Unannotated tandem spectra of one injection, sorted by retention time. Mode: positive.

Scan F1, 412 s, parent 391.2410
391.246 : 100 / 375.309 : 2 / 374.306 : 3 / 355.194 : 2 / 332.225 : 3 / 331.225 : 14 / 325.200 : 2 / 283.033 : 2 / 275.137 : 1 / 223.061 : 2 / 214.173 : 1 / 192.105 : 2 / 178.085 : 2 / 164.068 : 1 / 136.037 : 5 / 125.024 : 1 / 121.102 : 2 / 115.074 : 2 / 110.061 : 4 / 108.043 : 2 / 107.084 : 3 / 93.072 : 2

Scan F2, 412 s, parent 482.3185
342.310 : 16 / 341.304 : 100 / 311.312 : 3 / 310.309 : 15 / 250.069 : 3 / 247.170 : 6 / 233.156 : 5 / 219.139 : 3 / 203.179 : 5 / 191.179 : 8 / 189.167 : 2 / 187.147 : 24 / 173.132 : 13 / 173.015 : 3 / 161.129 : 4 / 159.115 : 3 / 155.009 : 8 / 147.117 : 5 / 144.080 : 4 / 121.099 : 5 / 98.983 : 4 / 95.084 : 3

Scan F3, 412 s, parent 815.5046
815.511 : 100 / 477.225 : 1 / 475.267 : 1 / 461.261 : 1 / 407.213 : 1 / 393.261 : 1 / 391.244 : 2 / 365.206 : 1 / 347.186 : 2 / 319.222 : 1 / 317.207 : 1 / 237.032 : 1

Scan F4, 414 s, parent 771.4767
771.486 : 100 / 769.465 : 1 / 624.406 : 1 / 609.437 : 1 / 471.269 : 1 / 405.262 : 1 / 403.243 : 1 / 401.221 : 1 / 391.246 : 2 / 347.187 : 1 / 291.238 : 1 / 211.089 : 1 / 167.069 : 1 / 133.086 : 1 / 109.029 : 1

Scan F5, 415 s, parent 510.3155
494.322 : 21 / 493.313 : 34 / 492.310 : 100 / 340.276 : 16 / 339.272 : 42 / 297.259 : 15 / 236.091 : 64 / 218.079 : 14 / 215.182 : 18 / 213.161 : 17 / 201.164 : 26 / 191.142 : 18 / 189.164 : 14 / 177.126 : 37 / 175.147 : 23 / 163.148 : 15 / 161.132 : 31 / 154.048 : 21 / 149.132 : 30 / 147.115 : 27 / 136.037 : 29 / 135.116 : 18

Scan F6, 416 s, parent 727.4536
727.460 : 100 / 725.463 : 1 / 652.422 : 1 / 449.247 : 1 / 429.315 : 1 / 393.250 : 1 / 392.246 : 1 / 391.241 : 5 / 373.210 : 1 / 371.172 : 1 / 369.178 : 1 / 361.272 : 1 / 357.240 : 1 / 353.170 : 1 / 351.164 : 1 / 337.187 : 1 / 319.219 : 1 / 297.129 : 1 / 293.236 : 1 / 247.173 : 1 / 168.100 : 1 / 131.071 : 1

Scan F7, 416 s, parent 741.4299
741.440 : 100 / 685.437 : 1 / 683.435 : 1 / 455.312 : 1 / 375.243 : 1 / 229.194 : 1 / 219.210 : 1 / 205.194 : 1 / 135.114 : 1

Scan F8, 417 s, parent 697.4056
697.414 : 100 / 640.419 : 1 / 639.408 : 4 / 611.318 : 1 / 449.257 : 1 / 362.279 : 2 / 361.271 : 10 / 359.257 : 1 / 358.286 : 1 / 358.233 : 1 / 357.270 : 2 / 357.240 : 2 / 339.271 : 1 / 323.259 : 1 / 321.237 : 1 / 319.224 : 1 / 285.260 : 1 / 201.164 : 1 / 161.131 : 1 / 135.114 : 1 / 133.100 : 1 / 95.085 : 1

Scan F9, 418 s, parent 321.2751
285.259 : 25 / 203.180 : 25 / 189.162 : 27 / 187.145 : 27 / 175.147 : 44 / 173.134 : 29 / 161.131 : 26 / 159.115 : 35 / 149.131 : 30 / 147.116 : 63 / 145.100 : 68 / 135.117 : 81 / 133.100 : 59 / 131.084 : 38 / 121.100 : 65 / 119.086 : 42 / 109.099 : 40 / 107.085 : 42 / 105.069 : 100 / 95.084 : 54 / 93.067 : 40 / 91.052 : 42

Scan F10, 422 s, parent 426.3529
426.358 : 100 / 367.280 : 14 / 339.223 : 9 / 325.331 : 14 / 324.328 : 55 / 311.226 : 6 / 283.191 : 7 / 265.244 : 6 / 247.244 : 6 / 240.063 : 6 / 209.182 : 6 / 205.121 : 6 / 165.088 : 7 / 149.095 : 10 / 144.105 : 15 / 131.086 : 7 / 123.120 : 11 / 121.099 : 7 / 109.103 : 13 / 107.082 : 8 / 95.082 : 15 / 85.026 : 48

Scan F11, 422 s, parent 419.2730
419.277 : 100 / 401.290 : 3 / 400.282 : 6 / 359.257 : 7 / 317.248 : 4 / 264.121 : 3 / 250.104 : 6 / 246.109 : 6 / 236.091 : 5 / 232.098 : 7 / 218.081 : 5 / 204.066 : 5 / 180.026 : 5 / 164.032 : 3 / 155.054 : 3 / 154.048 : 9 / 152.034 : 26 / 137.040 : 4 / 136.038 : 33 / 121.060 : 3 / 108.045 : 6 / 107.085 : 3

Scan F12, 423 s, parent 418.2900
418.296 : 24 / 400.285 : 12 / 317.246 : 6 / 306.169 : 6 / 278.136 : 6 / 274.144 : 7 / 264.122 : 8 / 260.127 : 10 / 250.108 : 9 / 246.113 : 15 / 236.092 : 8 / 232.097 : 13 / 218.082 : 20 / 204.066 : 16 / 180.029 : 13 / 154.049 : 21 / 152.034 : 41 / 137.041 : 7 / 136.039 : 100 / 134.023 : 7 / 110.058 : 8 / 108.043 : 8

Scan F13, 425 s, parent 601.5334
284.266 : 13 / 283.263 : 66 / 266.256 : 20 / 265.252 : 100 / 248.245 : 15 / 247.242 : 75 / 213.185 : 8 / 209.190 : 11 / 199.169 : 9 / 195.174 : 14 / 191.179 : 13 / 185.153 : 8 / 181.158 : 14 / 177.163 : 16 / 167.143 : 14 / 163.148 : 17 / 153.127 : 16 / 149.132 : 19 / 139.111 : 14 / 135.116 : 17 / 125.095 : 9 / 121.100 : 9

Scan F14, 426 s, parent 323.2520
321.210 : 19 / 247.240 : 59 / 191.181 : 30 / 181.156 : 19 / 177.162 : 30 / 173.133 : 27 / 163.150 : 44 / 153.129 : 19 / 149.132 : 87 / 147.116 : 24 / 139.113 : 27 / 135.117 : 100 / 125.095 : 32 / 123.114 : 20 / 121.100 : 85 / 111.115 : 25 / 111.081 : 24 / 109.101 : 48 / 107.082 : 35 / 105.069 : 38 / 95.084 : 41 / 93.069 : 55

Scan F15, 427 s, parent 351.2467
351.250 : 100 / 349.272 : 4 / 349.215 : 3 / 339.219 : 10 / 233.189 : 3 / 179.144 : 10 / 171.113 : 3 / 153.027 : 3 / 151.116 : 3 / 137.073 : 3 / 136.040 : 3 / 123.118 : 3 / 123.073 : 4 / 121.101 : 3 / 116.983 : 5 / 109.062 : 7 / 95.083 : 5

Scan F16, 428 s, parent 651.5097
353.256 : 2 / 352.254 : 21 / 351.250 : 100 / 324.259 : 2 / 323.256 : 12

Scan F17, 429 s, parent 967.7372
669.486 : 7 / 668.486 : 39 / 667.482 : 100 / 641.493 : 3 / 640.490 : 12 / 639.487 : 34 / 376.249 : 2 / 375.241 : 9 / 358.235 : 11 / 357.231 : 55 / 340.226 : 4 / 339.220 : 18

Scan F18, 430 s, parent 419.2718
419.277 : 100 / 359.257 : 5 / 341.243 : 1 / 339.221 : 3 / 318.250 : 1 / 317.245 : 6 / 260.129 : 1 / 207.103 : 4 / 204.110 : 2 / 203.101 : 3 / 191.104 : 3 / 177.090 : 3 / 165.092 : 5 / 163.075 : 2 / 149.129 : 1 / 149.093 : 2 / 138.061 : 2 / 137.059 : 26 / 136.038 : 3 / 125.022 : 4 / 109.066 : 2 / 97.105 : 2

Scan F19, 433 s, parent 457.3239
457.328 : 100 / 455.331 : 9 / 415.308 : 2 / 397.313 : 2 / 322.280 : 3 / 321.279 : 9 / 299.154 : 1 / 295.194 : 1 / 271.204 : 2 / 255.117 : 2 / 253.173 : 1 / 233.190 : 1 / 215.179 : 2 / 209.077 : 2 / 199.150 : 2 / 199.074 : 1 / 166.097 : 2 / 165.089 : 11 / 149.096 : 2 / 133.102 : 2 / 115.035 : 2 / 105.071 : 1

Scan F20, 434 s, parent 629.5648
297.278 : 34 / 280.266 : 8 / 279.268 : 27 / 262.261 : 25 / 261.257 : 100 / 219.213 : 10 / 205.197 : 8 / 191.180 : 9 / 177.164 : 12 / 165.163 : 9 / 163.149 : 15 / 151.149 : 10 / 149.131 : 21 / 137.132 : 16 / 135.116 : 65 / 123.116 : 30 / 121.100 : 60 / 110.104 : 9 / 109.100 : 70 / 107.084 : 14 / 97.099 : 11 / 95.083 : 45

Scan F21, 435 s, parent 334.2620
332.330 : 50 / 313.209 : 4 / 296.197 : 5 / 295.193 : 26 / 281.183 : 3 / 277.185 : 4 / 267.163 : 5 / 242.279 : 3 / 241.269 : 20 / 240.268 : 100 / 239.134 : 3 / 233.226 : 3 / 177.123 : 3 / 168.117 : 4 / 151.007 : 3 / 121.100 : 3 / 119.087 : 7 / 116.984 : 4 / 111.114 : 3 / 98.974 : 14 / 97.098 : 4 / 91.053 : 54

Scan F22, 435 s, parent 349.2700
332.219 : 6 / 313.201 : 8 / 296.197 : 12 / 295.198 : 8 / 294.214 : 16 / 293.212 : 70 / 275.197 : 11 / 249.185 : 6 / 247.202 : 5 / 179.144 : 37 / 173.131 : 10 / 149.094 : 9 / 147.116 : 12 / 136.091 : 8 / 135.079 : 6 / 133.101 : 8 / 123.080 : 100 / 122.067 : 6 / 121.102 : 15 / 109.101 : 11 / 109.068 : 12 / 95.085 : 7

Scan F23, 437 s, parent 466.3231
466.330 : 6 / 464.297 : 3 / 463.300 : 5 / 448.321 : 4 / 392.292 : 8 / 313.328 : 9 / 312.324 : 19 / 296.323 : 2 / 295.317 : 26 / 294.316 : 100 / 189.127 : 3 / 165.091 : 10 / 155.009 : 6 / 151.074 : 3 / 149.093 : 3 / 93.073 : 2

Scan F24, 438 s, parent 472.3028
472.304 : 15 / 469.331 : 4 / 372.257 : 9 / 354.242 : 2 / 339.232 : 2 / 316.301 : 5 / 242.124 : 2 / 238.071 : 3 / 220.064 : 6 / 197.065 : 7 / 196.060 : 100 / 179.052 : 11 / 178.050 : 38 / 177.166 : 4 / 165.078 : 2 / 161.040 : 2 / 160.040 : 16 / 145.105 : 3 / 134.054 : 3 / 132.042 : 5 / 104.049 : 3 / 95.084 : 2

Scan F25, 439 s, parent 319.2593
173.122 : 9 / 171.116 : 6 / 165.090 : 52 / 159.119 : 8 / 147.116 : 7 / 145.100 : 9 / 143.085 : 7 / 139.075 : 9 / 137.099 : 8 / 135.115 : 11 / 133.101 : 14 / 131.083 : 8 / 124.108 : 6 / 121.098 : 19 / 113.059 : 100 / 107.083 : 10 / 105.068 : 21 / 96.053 : 9 / 95.081 : 6 / 95.047 : 60 / 93.069 : 10 / 91.051 : 14

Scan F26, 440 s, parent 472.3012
472.307 : 20 / 454.296 : 3 / 373.256 : 3 / 372.256 : 9 / 354.243 : 8 / 238.072 : 6 / 220.059 : 5 / 202.050 : 2 / 197.063 : 10 / 196.060 : 100 / 179.052 : 5 / 178.050 : 48 / 160.039 : 18 / 153.042 : 4 / 134.059 : 6 / 132.045 : 3

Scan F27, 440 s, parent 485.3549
485.359 : 100 / 483.336 : 1 / 483.254 : 2 / 445.263 : 2 / 374.232 : 1 / 333.211 : 1 / 322.280 : 5 / 321.277 : 28 / 316.198 : 1 / 213.060 : 1 / 197.079 : 1 / 188.067 : 2 / 187.081 : 3 / 181.108 : 2 / 165.086 : 1 / 162.089 : 1 / 144.083 : 1 / 144.061 : 1 / 135.107 : 1 / 93.069 : 1

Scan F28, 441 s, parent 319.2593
165.090 : 10 / 159.117 : 5 / 157.100 : 4 / 145.101 : 7 / 143.085 : 5 / 139.074 : 4 / 135.116 : 4 / 133.100 : 4 / 131.084 : 9 / 129.069 : 4 / 121.098 : 4 / 119.084 : 5 / 117.068 : 5 / 114.061 : 6 / 113.058 : 100 / 109.099 : 3 / 107.085 : 4 / 105.068 : 9 / 95.084 : 5 / 95.048 : 44 / 93.069 : 7 / 91.053 : 10

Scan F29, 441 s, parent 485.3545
485.359 : 100 / 483.340 : 1 / 483.254 : 1 / 439.328 : 1 / 322.278 : 6 / 321.274 : 21 / 232.155 : 1 / 209.078 : 1 / 205.105 : 2 / 204.124 : 1 / 189.075 : 2 / 188.072 : 3 / 187.070 : 2 / 174.088 : 1 / 159.085 : 3 / 147.120 : 1 / 146.093 : 1 / 146.060 : 1 / 145.087 : 1 / 144.080 : 2 / 141.130 : 1 / 118.941 : 1

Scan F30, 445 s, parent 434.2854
416.276 : 11 / 398.260 : 4 / 276.162 : 8 / 253.254 : 5 / 245.227 : 5 / 199.110 : 11 / 187.147 : 4 / 157.064 : 4 / 154.050 : 35 / 151.147 : 4 / 147.116 : 4 / 141.127 : 22 / 137.042 : 10 / 136.038 : 100 / 133.101 : 4 / 123.115 : 8 / 121.099 : 4 / 109.100 : 5 / 108.042 : 11 / 107.082 : 6 / 95.084 : 7 / 81.069 : 4

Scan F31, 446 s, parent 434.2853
416.281 : 7 / 398.270 : 3 / 276.157 : 6 / 263.235 : 3 / 253.252 : 7 / 245.225 : 5 / 235.243 : 4 / 199.113 : 2 / 169.157 : 3 / 154.049 : 35 / 147.116 : 3 / 142.129 : 3 / 141.127 : 13 / 137.043 : 6 / 136.038 : 100 / 133.101 : 4 / 123.116 : 8 / 119.084 : 2 / 109.100 : 6 / 108.044 : 9 / 107.085 : 4 / 95.085 : 6

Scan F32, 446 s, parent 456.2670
456.273 : 100 / 445.228 : 2 / 440.271 : 3 / 439.263 : 16 / 438.262 : 63 / 252.990 : 2 / 228.984 : 2 / 217.121 : 2 / 201.166 : 2 / 199.148 : 1 / 187.143 : 2 / 179.069 : 2 / 171.090 : 2 / 165.090 : 3 / 161.131 : 3 / 153.039 : 2 / 151.077 : 1 / 136.041 : 3 / 135.116 : 2 / 135.077 : 2 / 109.101 : 3 / 98.973 : 1

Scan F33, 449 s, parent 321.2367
321.239 : 22 / 185.133 : 23 / 175.147 : 22 / 161.132 : 24 / 159.115 : 31 / 147.116 : 38 / 145.100 : 58 / 143.084 : 25 / 135.115 : 31 / 133.101 : 48 / 131.084 : 47 / 129.069 : 25 / 121.098 : 35 / 119.084 : 36 / 117.069 : 23 / 113.059 : 100 / 107.085 : 29 / 105.069 : 37 / 95.084 : 25 / 95.048 : 67 / 93.069 : 25 / 91.053 : 34

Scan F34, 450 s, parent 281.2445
183.174 : 12 / 175.147 : 13 / 161.127 : 22 / 151.148 : 14 / 149.135 : 18 / 147.118 : 21 / 133.098 : 22 / 123.116 : 32 / 121.100 : 19 / 119.084 : 30 / 117.066 : 11 / 110.103 : 13 / 109.101 : 57 / 109.061 : 16 / 107.085 : 57 / 105.069 : 80 / 97.101 : 14 / 95.083 : 100 / 93.071 : 34 / 91.053 : 26 / 81.067 : 34 / 79.052 : 32

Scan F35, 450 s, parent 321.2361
321.237 : 100 / 197.153 : 9 / 185.135 : 11 / 171.116 : 11 / 159.115 : 11 / 157.101 : 12 / 147.115 : 25 / 145.099 : 24 / 143.083 : 21 / 135.114 : 11 / 133.100 : 25 / 131.085 : 26 / 121.101 : 15 / 119.085 : 28 / 117.069 : 9 / 113.059 : 42 / 107.086 : 19 / 105.066 : 19 / 95.085 : 25 / 95.049 : 27 / 93.068 : 10 / 91.053 : 11

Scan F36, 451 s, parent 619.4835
540.006 : 3 / 323.246 : 2 / 322.243 : 20 / 321.240 : 100

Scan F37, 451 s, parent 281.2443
245.229 : 11 / 183.175 : 9 / 161.130 : 22 / 147.116 : 32 / 141.124 : 8 / 137.099 : 10 / 135.114 : 10 / 133.101 : 52 / 123.115 : 44 / 121.099 : 40 / 119.085 : 54 / 109.101 : 88 / 109.062 : 12 / 107.083 : 79 / 105.070 : 59 / 97.098 : 8 / 95.084 : 100 / 93.068 : 49 / 91.053 : 51 / 83.084 : 8 / 81.069 : 47 / 79.052 : 32

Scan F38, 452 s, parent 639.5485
355.214 : 7 / 343.221 : 7 / 323.294 : 18 / 305.284 : 7 / 300.261 : 19 / 299.258 : 100 / 287.274 : 10 / 282.251 : 9 / 281.247 : 40 / 263.237 : 22 / 253.252 : 29 / 245.226 : 22 / 175.147 : 9 / 161.132 : 8 / 141.127 : 37 / 135.116 : 11 / 133.100 : 8 / 123.116 : 11 / 121.100 : 12 / 109.100 : 10 / 107.084 : 8 / 95.084 : 11

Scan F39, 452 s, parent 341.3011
338.208 : 14 / 337.203 : 48 / 287.272 : 12 / 175.149 : 17 / 161.132 : 34 / 149.131 : 24 / 147.116 : 49 / 137.132 : 16 / 135.115 : 62 / 133.099 : 43 / 123.115 : 27 / 122.103 : 14 / 121.100 : 97 / 119.084 : 48 / 109.100 : 55 / 107.084 : 99 / 105.069 : 59 / 97.064 : 13 / 95.084 : 100 / 93.068 : 68 / 91.053 : 59 / 81.069 : 32

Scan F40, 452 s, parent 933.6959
637.459 : 8 / 636.457 : 36 / 635.452 : 100 / 422.318 : 2 / 421.816 : 7 / 421.313 : 13 / 379.249 : 3 / 373.221 : 13 / 360.780 : 5 / 360.277 : 13 / 356.216 : 7 / 355.214 : 41 / 339.273 : 2 / 338.203 : 2 / 337.204 : 8 / 272.169 : 3 / 165.091 : 2

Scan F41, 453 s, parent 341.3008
191.178 : 8 / 175.147 : 15 / 163.149 : 11 / 161.132 : 25 / 149.131 : 19 / 147.116 : 29 / 136.118 : 9 / 135.115 : 71 / 133.100 : 41 / 123.114 : 12 / 122.103 : 8 / 121.100 : 96 / 119.084 : 42 / 109.100 : 67 / 107.084 : 66 / 105.068 : 54 / 96.087 : 8 / 95.084 : 100 / 93.068 : 70 / 91.052 : 44 / 81.068 : 22 / 79.053 : 8

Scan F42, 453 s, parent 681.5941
324.296 : 23 / 323.292 : 100 / 306.285 : 10 / 305.282 : 44 / 288.275 : 12 / 287.272 : 60 / 205.193 : 20 / 191.178 : 16 / 189.162 : 13 / 175.146 : 21 / 163.147 : 10 / 161.131 : 19 / 149.131 : 22 / 147.115 : 19 / 137.131 : 11 / 135.115 : 43 / 133.099 : 18 / 123.115 : 17 / 121.100 : 46 / 109.100 : 28 / 107.084 : 16 / 95.084 : 27

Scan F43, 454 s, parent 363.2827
363.283 : 100 / 339.221 : 8 / 325.201 : 4 / 322.208 : 15 / 321.205 : 33 / 306.168 : 4 / 303.197 : 4 / 190.128 : 10 / 181.126 : 8 / 173.052 : 6 / 172.126 : 6 / 167.118 : 5 / 166.121 : 5 / 162.119 : 4 / 160.118 : 5 / 151.113 : 12 / 138.989 : 4 / 134.105 : 5 / 133.017 : 4 / 116.985 : 7 / 105.070 : 7 / 98.974 : 11

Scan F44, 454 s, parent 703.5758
365.291 : 2 / 364.288 : 22 / 363.284 : 100 / 361.280 : 2 / 360.779 : 7 / 360.277 : 13 / 199.134 : 3 / 190.129 : 4

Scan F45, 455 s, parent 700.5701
364.289 : 8 / 363.285 : 100 / 361.281 : 3 / 360.779 : 15 / 360.277 : 31 / 199.134 : 6 / 190.129 : 10

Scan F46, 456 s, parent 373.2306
373.232 : 100 / 355.314 : 6 / 327.135 : 4 / 313.221 : 5 / 291.229 : 6 / 271.088 : 4 / 210.055 : 4 / 201.027 : 6 / 195.094 : 4 / 187.144 : 4 / 183.008 : 4 / 172.010 : 6 / 164.988 : 4 / 155.015 : 5 / 145.100 : 5 / 130.959 : 5 / 125.018 : 13 / 113.059 : 26 / 111.099 : 6 / 95.046 : 8 / 81.071 : 5

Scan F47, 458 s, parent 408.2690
390.256 : 24 / 372.257 : 13 / 321.212 : 8 / 292.152 : 12 / 250.108 : 12 / 246.115 : 20 / 236.090 : 10 / 218.081 : 9 / 204.064 : 14 / 187.145 : 9 / 180.025 : 14 / 166.052 : 9 / 154.049 : 22 / 152.033 : 100 / 136.037 : 82 / 135.114 : 8 / 134.022 : 24 / 110.061 : 9 / 108.043 : 18 / 105.068 : 9 / 95.084 : 8 / 93.066 : 14

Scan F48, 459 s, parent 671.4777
375.238 : 4 / 374.236 : 20 / 373.233 : 100 / 322.240 : 3 / 321.239 : 14 / 125.018 : 4

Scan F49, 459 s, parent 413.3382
411.309 : 4 / 355.204 : 4 / 339.212 : 4 / 273.035 : 4 / 217.125 : 6 / 209.074 : 5 / 203.105 : 21 / 191.107 : 29 / 189.124 : 4 / 189.090 : 11 / 188.077 : 4 / 179.096 : 5 / 178.094 : 19 / 177.090 : 100 / 165.091 : 7 / 162.066 : 8 / 159.076 : 6 / 152.068 : 4 / 151.073 : 40 / 131.081 : 5 / 111.043 : 5 / 95.082 : 7

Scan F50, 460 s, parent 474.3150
355.209 : 5 / 337.201 : 2 / 197.064 : 11 / 196.059 : 100 / 179.053 : 5 / 178.049 : 59 / 162.053 : 2 / 161.043 : 3 / 160.038 : 18 / 153.041 : 6 / 144.052 : 2 / 134.057 : 9 / 133.048 : 2

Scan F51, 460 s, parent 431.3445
429.335 : 6 / 413.345 : 5 / 356.210 : 5 / 354.185 : 5 / 345.974 : 5 / 329.204 : 6 / 265.066 : 5 / 254.199 : 5 / 231.140 : 9 / 229.102 : 5 / 217.122 : 6 / 215.059 : 6 / 203.103 : 10 / 191.106 : 12 / 177.093 : 22 / 165.091 : 16 / 161.097 : 6 / 152.078 : 8 / 151.115 : 5 / 151.074 : 100 / 111.119 : 5 / 107.079 : 7

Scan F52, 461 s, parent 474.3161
197.062 : 9 / 196.059 : 100 / 179.052 : 5 / 178.049 : 58 / 160.038 : 19 / 153.041 : 6 / 134.059 : 7 / 132.043 : 5

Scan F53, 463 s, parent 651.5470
649.436 : 2 / 622.022 : 6 / 446.372 : 2 / 355.211 : 2 / 338.274 : 23 / 337.270 : 100 / 337.176 : 2 / 335.188 : 3 / 295.187 : 2 / 283.167 : 2 / 204.086 : 12 / 186.077 : 5 / 181.084 : 2 / 168.064 : 2 / 165.087 : 4 / 163.145 : 2 / 149.130 : 2 / 138.055 : 12 / 126.055 : 10

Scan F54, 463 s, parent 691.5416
379.269 : 3 / 378.269 : 20 / 377.264 : 100 / 338.272 : 2 / 337.268 : 13 / 317.242 : 3

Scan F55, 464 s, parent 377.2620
377.265 : 100 / 360.328 : 7 / 333.210 : 7 / 331.200 : 6 / 317.245 : 8 / 303.203 : 5 / 189.007 : 6 / 173.048 : 6 / 169.014 : 6 / 157.084 : 6 / 136.039 : 10 / 131.074 : 6 / 121.104 : 6 / 109.100 : 7 / 108.088 : 6 / 107.075 : 7 / 98.974 : 13 / 93.070 : 6

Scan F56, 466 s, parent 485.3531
485.357 : 100 / 483.377 : 1 / 483.335 : 2 / 322.279 : 7 / 321.277 : 32 / 317.296 : 1 / 316.300 : 5 / 314.263 : 1 / 250.066 : 2 / 208.097 : 1 / 186.061 : 2 / 166.092 : 1 / 165.090 : 1 / 133.097 : 2 / 109.099 : 1

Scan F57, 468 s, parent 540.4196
540.422 : 12 / 366.336 : 5 / 341.322 : 27 / 340.319 : 100 / 300.292 : 4 / 284.264 : 8 / 283.261 : 38 / 184.071 : 6 / 123.116 : 15 / 102.090 : 13

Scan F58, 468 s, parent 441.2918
441.295 : 100 / 253.104 : 8 / 245.192 : 20 / 233.232 : 8 / 227.178 : 11 / 215.181 : 9 / 189.161 : 9 / 187.148 : 13 / 177.095 : 10 / 165.089 : 37 / 161.133 : 8 / 160.107 : 8 / 159.111 : 8 / 149.096 : 10 / 135.116 : 14 / 133.097 : 10 / 123.116 : 12 / 121.099 : 16 / 119.085 : 10 / 107.083 : 14 / 95.084 : 10 / 93.066 : 10

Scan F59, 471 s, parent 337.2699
259.244 : 11 / 203.033 : 35 / 177.160 : 9 / 163.144 : 6 / 161.131 : 18 / 149.129 : 9 / 147.113 : 19 / 135.115 : 44 / 133.099 : 25 / 123.113 : 14 / 121.099 : 61 / 119.084 : 32 / 117.068 : 6 / 111.079 : 8 / 109.100 : 42 / 107.083 : 40 / 106.072 : 6 / 105.069 : 30 / 95.085 : 100 / 93.068 : 33 / 91.053 : 33 / 81.067 : 14

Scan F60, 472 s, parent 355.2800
277.250 : 15 / 259.243 : 18 / 189.160 : 12 / 175.146 : 23 / 161.131 : 35 / 149.132 : 17 / 147.117 : 48 / 135.114 : 56 / 133.099 : 49 / 123.115 : 20 / 122.103 : 10 / 121.099 : 81 / 119.084 : 41 / 109.099 : 74 / 107.084 : 79 / 105.068 : 59 / 96.088 : 10 / 95.084 : 100 / 93.068 : 56 / 91.052 : 49 / 81.068 : 25 / 79.052 : 14

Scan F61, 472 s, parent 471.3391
471.341 : 100 / 469.322 : 2 / 454.285 : 1 / 367.227 : 1 / 356.325 : 1 / 353.166 : 1 / 322.279 : 2 / 321.275 : 11 / 213.090 : 1 / 207.090 : 1 / 196.060 : 6 / 179.052 : 1 / 178.048 : 3 / 176.032 : 1 / 173.062 : 1 / 160.038 : 1 / 153.018 : 1 / 151.074 : 1 / 134.060 : 1 / 132.042 : 1 / 98.970 : 1 / 95.083 : 1

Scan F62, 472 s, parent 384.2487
384.245 : 5 / 368.253 : 3 / 187.075 : 6 / 185.060 : 2 / 175.077 : 4 / 173.059 : 3 / 171.079 : 3 / 161.059 : 13 / 157.065 : 2 / 154.120 : 2 / 149.054 : 3 / 145.063 : 4 / 136.047 : 9 / 135.042 : 100 / 133.062 : 2 / 131.048 : 19 / 123.042 : 4 / 119.087 : 2 / 119.047 : 2 / 117.068 : 4 / 107.048 : 4 / 103.050 : 3

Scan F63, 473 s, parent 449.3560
430.342 : 3 / 217.124 : 3 / 203.105 : 5 / 196.059 : 3 / 192.109 : 15 / 191.105 : 100 / 190.093 : 3 / 189.090 : 12 / 177.092 : 3 / 165.087 : 5 / 164.082 : 23 / 152.080 : 12 / 151.074 : 9 / 135.079 : 4

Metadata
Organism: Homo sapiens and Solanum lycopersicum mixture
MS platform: maXis
Study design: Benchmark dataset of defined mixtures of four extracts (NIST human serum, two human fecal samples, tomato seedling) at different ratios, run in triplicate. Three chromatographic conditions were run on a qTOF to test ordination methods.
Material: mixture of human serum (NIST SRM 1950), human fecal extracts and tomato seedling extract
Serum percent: 0
Extract: 70/30 methanol/water, SPE Oasis HLB
Data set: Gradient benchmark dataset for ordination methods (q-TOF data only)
